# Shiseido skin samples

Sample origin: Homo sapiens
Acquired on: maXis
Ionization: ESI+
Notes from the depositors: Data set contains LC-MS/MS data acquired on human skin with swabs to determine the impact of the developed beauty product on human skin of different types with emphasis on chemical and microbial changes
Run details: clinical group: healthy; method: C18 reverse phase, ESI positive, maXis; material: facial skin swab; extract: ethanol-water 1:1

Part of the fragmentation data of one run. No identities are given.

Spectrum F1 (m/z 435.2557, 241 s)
strong (>30%): 433.252 395.384 194.132 185.906 417.271 231.108 385.859
medium (5-30%): 197.136 206.070 415.012

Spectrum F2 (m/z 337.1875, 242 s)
strong (>30%): 233.077 85.067 249.104 215.106 265.168 300.164 316.391 196.923 264.846 218.138

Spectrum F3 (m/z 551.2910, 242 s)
strong (>30%): 549.315 251.129 358.984 251.079 159.046 515.281 389.138 133.966 354.057 331.193

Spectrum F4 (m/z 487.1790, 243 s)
strong (>30%): 325.145 326.147 261.116
medium (5-30%): 99.042 133.086 232.934 431.736 327.196 485.241 337.223

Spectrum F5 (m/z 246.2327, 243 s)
strong (>30%): 237.052 188.095 225.096 194.907 235.129 211.115 228.087 175.067 114.949
medium (5-30%): 208.173

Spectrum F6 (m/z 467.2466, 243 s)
strong (>30%): 465.242 465.275 309.161 251.117 319.125 338.901 262.969 448.890 435.277 448.252

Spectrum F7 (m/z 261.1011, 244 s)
strong (>30%): 189.105 155.038 152.065 248.751 241.902 183.046 245.069 163.035
medium (5-30%): 219.825

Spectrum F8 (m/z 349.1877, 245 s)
strong (>30%): 316.702 219.104 211.100 302.866 201.022 161.056 291.108 347.234 295.195 319.195

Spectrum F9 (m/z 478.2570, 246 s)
strong (>30%): 312.122 461.288 393.839 244.907 165.124 226.892 229.060 227.093 223.086 223.072

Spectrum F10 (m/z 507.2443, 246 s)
strong (>30%): 505.238 505.271 372.891 89.062 498.488 177.060 385.473 391.169 451.497 409.428

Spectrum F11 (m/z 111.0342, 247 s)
strong (>30%): 79.016 90.008
medium (5-30%): 79.056

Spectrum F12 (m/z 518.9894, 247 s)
strong (>30%): 507.502 498.492 517.265 517.310 516.493 377.092 461.297 504.337 109.098 283.097
